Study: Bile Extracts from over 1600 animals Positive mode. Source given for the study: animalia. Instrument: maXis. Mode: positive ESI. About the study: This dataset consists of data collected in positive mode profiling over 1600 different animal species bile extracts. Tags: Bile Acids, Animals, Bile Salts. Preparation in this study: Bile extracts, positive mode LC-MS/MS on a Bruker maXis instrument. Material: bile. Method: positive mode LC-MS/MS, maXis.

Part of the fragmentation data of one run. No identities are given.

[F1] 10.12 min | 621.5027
123.006:2 149.122:2 211.089:2 331.940:3 351.964:2 413.977:3 425.274:3 455.942:3 455.980:4 475.989:3 477.946:3 477.987:6 539.991:9 555.422:3 619.440:6 619.492:9 619.524:14 621.503:100

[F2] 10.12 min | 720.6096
209.072:4 283.259:13 297.287:2 339.276:2 365.139:2 377.229:4 383.215:2 411.230:3 513.423:4 514.441:4 583.460:2 717.447:2 717.500:4 717.560:6 718.501:3 718.556:3 718.602:4 720.611:100

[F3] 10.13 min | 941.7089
226.953:2 243.938:1 335.162:2 335.219:9 336.219:1 629.394:3 629.480:11 630.413:1 630.475:8 685.469:5 686.452:2 720.613:2 804.566:1 807.594:1 937.706:2 938.667:1 939.685:3 941.709:100

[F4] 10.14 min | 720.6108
167.057:2 226.945:2 227.131:2 239.232:2 283.264:3 338.265:8 353.303:2 383.218:2 441.316:2 513.396:3 513.430:3 514.422:2 649.521:2 685.443:2 685.484:2 717.548:10 718.568:4 720.612:100

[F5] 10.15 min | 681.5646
219.068:2 226.944:2 243.939:1 285.135:2 312.290:1 317.138:2 317.174:3 345.186:2 367.211:2 373.227:1 401.263:4 429.296:1 615.505:2 616.510:1 679.415:1 679.468:2 679.542:2 681.567:100

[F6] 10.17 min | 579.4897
210.104:5 213.062:3 245.221:3 251.126:5 268.149:4 299.194:5 497.077:3 513.414:6 577.370:5 577.435:3 577.480:6 579.491:100

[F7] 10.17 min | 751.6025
158.937:3 219.051:6 337.209:4 413.238:4 413.266:4 443.266:4 467.309:3 469.267:4 469.319:3 499.414:3 615.427:9 616.434:6 617.503:10 618.511:4 748.548:4 749.523:10 749.615:7 751.601:100

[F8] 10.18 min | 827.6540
146.980:7 226.950:4 485.290:6 487.296:3 487.318:4 489.223:3 513.329:5 591.499:4 649.506:10 773.503:3 823.557:4 823.626:4 824.536:4 824.678:3 825.501:3 825.564:7 825.627:8 827.652:100

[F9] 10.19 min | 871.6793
158.965:2 200.954:3 218.923:2 226.949:4 337.110:2 339.208:2 385.254:3 525.303:2 559.334:3 621.359:2 667.601:3 720.613:2 867.652:8 868.638:4 868.681:3 869.534:3 869.613:9 871.684:100

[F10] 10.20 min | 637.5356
158.969:4 226.941:4 226.954:4 241.100:3 299.159:3 311.259:2 311.302:3 383.190:2 414.257:2 515.392:2 569.471:2 608.402:2 634.423:2 634.487:2 635.520:2 637.534:100

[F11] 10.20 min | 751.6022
158.969:5 219.051:4 437.267:4 467.345:4 468.288:5 469.308:4 615.425:6 617.366:4 617.503:58 618.381:8 618.512:29 685.508:4 748.554:6 748.605:9 748.664:4 749.493:5 749.561:4 751.604:100

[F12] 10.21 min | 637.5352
119.085:1 133.109:1 158.966:2 160.100:1 211.061:1 226.946:2 261.113:1 269.140:1 299.133:1 299.165:1 301.184:1 310.276:1 327.189:2 350.239:1 634.506:2 635.474:2 635.515:2 637.539:100

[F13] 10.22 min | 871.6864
112.088:4 146.988:4 319.228:4 320.228:5 577.426:3 613.410:5 643.521:3 720.620:5 734.662:4 802.565:3 803.627:3 806.669:4 867.639:5 867.678:7 868.636:10 869.616:8 869.690:13 871.689:100

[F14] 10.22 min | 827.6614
109.067:2 146.982:6 216.930:3 242.219:2 485.265:4 501.278:2 503.327:2 519.322:2 547.377:2 627.542:2 649.515:4 720.603:2 773.464:2 798.003:2 823.715:2 824.605:3 825.618:9 827.661:100

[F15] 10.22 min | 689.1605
239.095:20 317.171:26 318.177:18 359.026:16 360.027:17 361.020:23 401.256:15 617.489:48 617.519:46 618.512:72 619.511:35 685.437:57 685.533:24 686.437:100 686.529:28 687.434:26 687.542:23 689.160:94

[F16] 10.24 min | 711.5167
327.223:14 397.268:5 401.200:5 427.282:7 641.466:5 643.525:100 644.439:5 644.530:41 645.534:11 707.524:6 707.568:10 707.596:11 708.576:28 709.575:17

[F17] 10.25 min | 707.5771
179.065:3 183.060:6 226.954:3 286.149:3 327.226:2 395.259:3 427.284:2 620.539:3 643.398:3 643.522:58 644.492:2 644.537:5 704.511:4 705.511:6 705.541:9 705.596:5 707.581:100

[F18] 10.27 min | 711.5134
327.221:7 401.249:5 427.307:5 643.385:6 643.527:100 644.439:5 644.522:38 645.538:9 707.562:8 707.605:6 708.581:23 709.574:12

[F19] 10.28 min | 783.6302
146.982:12 184.075:9 469.277:4 497.357:3 501.301:3 577.536:3 599.496:4 599.516:5 600.518:6 643.492:4 643.531:3 644.532:11 645.518:8 720.596:6 723.505:3 781.534:5 781.594:9 783.632:100

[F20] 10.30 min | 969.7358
146.984:4 226.951:6 335.213:10 367.247:5 649.523:3 657.512:6 671.484:11 672.422:4 672.474:4 774.496:3 832.545:7 832.602:12 833.586:6 965.731:4 966.705:6 967.625:4 967.705:6 969.740:100

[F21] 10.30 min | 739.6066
111.119:2 293.210:2 315.195:2 385.149:2 399.217:2 401.155:2 401.235:12 403.198:3 413.258:4 453.303:3 454.292:3 617.515:2 669.516:4 736.566:3 736.609:4 737.536:6 737.591:6 739.601:100

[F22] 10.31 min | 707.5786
184.048:11 227.142:10 365.136:10 395.273:15 397.232:10 397.272:26 427.283:11 437.181:10 574.505:13 590.446:14 641.501:12 643.420:15 643.520:100 644.539:10 665.546:10 704.541:17 705.537:34 705.634:17

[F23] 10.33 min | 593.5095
109.082:2 197.073:2 277.176:3 283.259:2 311.210:2 312.297:2 340.358:3 411.317:2 481.929:2 591.444:5 591.487:7 593.508:100

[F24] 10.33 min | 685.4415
167.051:8 317.171:46 318.171:6 329.201:7 359.012:6 375.252:9 399.251:7 401.255:27 402.272:6 617.510:70 618.514:38 619.517:6 681.555:6 682.557:12 683.440:7 683.534:10 683.573:6 685.434:100

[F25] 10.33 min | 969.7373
335.217:8 649.488:4 649.525:5 657.505:5 658.513:3 671.411:3 671.499:9 672.495:8 673.505:4 773.501:3 832.459:4 832.574:9 833.570:7 901.700:4 965.725:6 966.723:12 967.737:9 969.736:100

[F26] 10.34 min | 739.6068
164.004:2 327.199:2 329.229:2 401.139:6 401.226:14 402.236:4 403.225:2 413.242:3 413.270:4 427.263:2 455.280:2 457.272:3 617.521:2 641.491:2 669.545:2 737.333:2 737.544:4 739.603:100

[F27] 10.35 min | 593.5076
125.004:1 229.081:1 283.263:1 286.250:1 388.237:2 590.514:2 591.461:5 591.503:3 593.509:100

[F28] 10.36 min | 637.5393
158.962:12 226.949:22 265.133:4 299.161:6 311.290:5 445.349:4 567.463:5 634.478:9 634.558:5 635.505:16 635.538:13 637.535:100

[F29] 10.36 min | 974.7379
216.920:4 218.916:4 226.955:7 335.212:10 367.242:10 629.474:4 661.497:5 671.469:5 717.493:8 942.727:4 969.701:5 969.758:4 970.745:36 971.652:6 971.730:24 972.589:4 972.743:13 974.741:100

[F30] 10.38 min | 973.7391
158.963:3 216.916:4 226.947:5 335.217:5 367.237:9 661.508:4 671.436:3 671.495:7 672.492:3 717.467:4 717.506:3 718.506:3 833.589:3 969.743:24 970.738:36 971.633:4 971.740:15 973.744:100

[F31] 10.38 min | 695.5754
157.167:2 233.085:2 285.019:2 297.122:2 366.142:2 385.244:2 413.303:3 459.344:2 629.417:2 656.471:2 663.562:2 692.470:3 692.541:2 693.478:3 693.554:5 695.580:100

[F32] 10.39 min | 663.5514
216.923:4 263.090:5 267.118:8 325.205:4 333.203:11 334.211:8 337.106:20 338.090:5 353.238:4 361.230:4 593.514:4 660.542:4 661.461:7 661.541:11 663.547:100

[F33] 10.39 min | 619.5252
135.010:5 223.093:6 249.937:4 289.944:5 298.323:5 309.184:5 413.985:6 457.968:5 477.986:12 516.494:5 540.005:24 557.981:6 558.019:10 616.522:7 616.561:10 617.187:5 617.510:28 619.525:100

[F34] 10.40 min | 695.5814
156.023:2 195.106:1 226.946:2 233.079:2 262.248:2 367.100:2 409.252:2 413.272:2 413.313:2 415.240:2 497.436:2 629.299:2 629.412:2 629.459:2 693.441:2 693.527:4 693.572:3 695.582:100

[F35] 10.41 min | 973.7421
226.950:9 335.223:5 367.247:6 629.479:4 658.480:3 661.475:4 664.053:4 671.479:3 672.497:5 717.515:4 836.657:3 901.727:3 969.650:5 969.725:15 970.734:21 971.626:4 971.746:14 973.740:100

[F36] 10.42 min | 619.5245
146.984:3 219.061:3 221.067:3 233.099:3 311.303:3 353.959:4 415.975:3 476.002:4 477.994:7 540.006:12 550.497:3 557.985:3 616.535:3 617.464:6 617.507:16 619.527:100

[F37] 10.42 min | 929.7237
191.104:9 207.111:5 226.955:6 263.194:5 294.941:5 337.092:5 533.351:8 655.486:5 725.578:5 795.601:8 864.656:8 925.645:8 925.714:5 926.646:8 926.721:7 927.649:8 927.737:22 929.715:100

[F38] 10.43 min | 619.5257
209.082:4 277.176:4 331.952:4 351.957:3 393.968:3 413.977:4 455.983:4 475.988:4 477.991:7 540.016:16 558.027:5 616.347:3 616.590:3 617.348:3 617.386:3 617.464:5 617.528:6 619.529:100

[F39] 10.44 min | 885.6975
158.962:7 159.960:4 226.951:22 227.148:4 270.968:4 294.943:4 571.329:4 583.432:3 598.404:3 599.446:4 678.581:4 679.502:4 817.577:4 881.639:7 882.678:11 883.604:4 883.693:14 885.704:100

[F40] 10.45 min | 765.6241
109.031:4 122.104:4 175.151:6 184.060:5 184.080:13 233.074:20 399.212:5 429.269:4 453.273:6 479.317:8 629.446:17 630.445:10 631.460:5 632.527:6 762.595:10 763.577:8 763.615:9 765.623:100

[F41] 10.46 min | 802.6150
418.253:27 419.264:5 630.435:4 734.465:5 734.527:14 734.628:100 735.527:5 735.627:56 736.635:16 799.596:7 800.605:8

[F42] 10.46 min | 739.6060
211.094:5 270.976:4 385.226:4 399.210:8 401.230:18 402.218:4 413.242:4 541.389:4 599.496:4 607.381:4 735.588:5 735.632:8 736.549:6 736.634:8 737.445:5 737.591:100 739.599:96

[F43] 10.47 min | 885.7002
117.000:3 129.052:4 158.961:8 226.958:9 599.437:4 600.442:4 617.426:5 734.619:3 816.579:4 817.650:4 819.671:4 881.663:5 881.706:5 882.631:10 882.685:4 883.575:4 883.661:14 885.698:100

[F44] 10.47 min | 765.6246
149.136:9 184.067:25 226.952:11 233.073:46 234.075:7 397.380:8 453.293:11 479.330:12 629.451:48 630.435:16 630.464:17 631.516:8 761.586:7 762.509:7 762.583:18 763.533:15 763.586:20 765.620:100

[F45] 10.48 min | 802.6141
418.251:20 419.256:7 734.628:100 735.627:42 736.578:7 736.639:14 799.609:9 800.659:4

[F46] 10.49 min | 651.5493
125.104:2 172.985:1 243.940:2 264.272:4 311.202:2 337.040:2 337.095:4 338.075:2 338.108:2 343.222:2 581.499:2 608.467:1 617.441:2 648.554:2 649.511:2 649.549:3 651.552:100

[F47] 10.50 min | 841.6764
158.961:3 226.954:9 252.168:3 279.219:3 292.198:3 294.937:4 454.128:3 485.269:3 527.342:4 557.352:4 561.350:3 585.451:3 771.554:3 838.425:4 838.562:3 839.590:6 839.651:9 841.673:100

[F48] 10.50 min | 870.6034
418.253:10 734.531:14 734.625:100 735.505:7 735.639:32 736.642:8 867.638:4 867.682:10 868.657:6

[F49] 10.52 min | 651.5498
97.067:2 158.964:2 226.941:2 233.079:3 243.939:2 253.117:3 264.258:4 265.271:4 282.268:2 337.096:3 649.502:3 649.542:5 651.551:100

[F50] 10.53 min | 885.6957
158.969:16 226.952:32 227.948:6 573.232:6 575.381:6 617.513:7 629.454:8 734.630:20 748.578:6 757.497:6 816.578:6 881.612:7 881.676:12 882.621:7 882.666:14 883.634:6 883.683:10 885.701:100

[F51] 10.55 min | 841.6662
120.063:2 146.986:3 158.968:5 219.155:2 226.950:8 430.914:3 485.300:2 501.255:2 514.372:2 529.359:2 555.408:2 837.559:2 837.665:4 838.622:4 838.685:3 839.599:7 839.641:6 841.673:100

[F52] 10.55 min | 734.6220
158.967:11 184.073:13 226.914:5 226.950:23 337.091:6 395.262:8 414.271:6 418.254:7 419.258:7 425.277:10 667.570:5 678.592:5 702.590:6 731.536:17 731.621:6 732.581:11 732.623:7 734.626:100

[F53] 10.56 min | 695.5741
233.071:6 629.448:5 693.434:7 693.565:100 695.572:87

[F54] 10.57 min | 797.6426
184.074:12 185.074:5 232.028:2 247.114:3 459.328:4 469.275:2 485.302:6 487.268:4 515.353:3 517.346:3 732.603:3 734.531:8 734.633:21 794.497:3 794.563:3 795.491:4 795.586:10 797.645:100

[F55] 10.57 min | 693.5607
158.965:2 226.951:3 227.042:2 233.071:3 281.177:3 297.129:2 307.179:3 365.136:3 413.275:2 690.557:4 691.505:4 691.543:8 691.623:3 693.561:100

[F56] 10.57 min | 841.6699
158.962:5 226.952:6 243.949:2 265.182:2 294.940:3 375.227:2 499.422:2 584.418:2 708.616:3 769.591:3 771.491:3 773.602:3 837.601:3 837.657:4 839.543:5 839.623:7 839.714:5 841.666:100

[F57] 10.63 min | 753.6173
146.985:3 401.230:5 469.346:3 616.559:4 617.453:3 617.517:4 617.552:5 618.458:3 618.516:3 709.300:3 709.367:6 710.374:5 711.352:3 750.526:3 750.602:4 751.554:5 751.609:3 753.622:100

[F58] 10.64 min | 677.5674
153.101:5 200.953:8 333.208:12 334.204:14 361.233:25 362.149:4 362.220:16 363.227:5 365.205:16 367.184:5 393.287:5 673.581:5 674.471:6 674.544:8 675.423:4 675.491:6 675.545:11 677.562:100

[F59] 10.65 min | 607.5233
200.952:3 201.953:2 211.092:4 226.949:3 269.993:2 536.464:2 567.454:2 604.371:2 604.521:2 604.584:2 605.447:3 605.509:4 607.521:100

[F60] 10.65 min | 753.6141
146.978:2 158.955:3 163.148:2 184.073:4 226.947:3 401.232:5 467.310:3 612.519:2 616.558:3 617.496:5 618.421:3 709.380:5 710.387:4 711.386:8 712.370:4 750.587:3 751.564:4 753.612:100
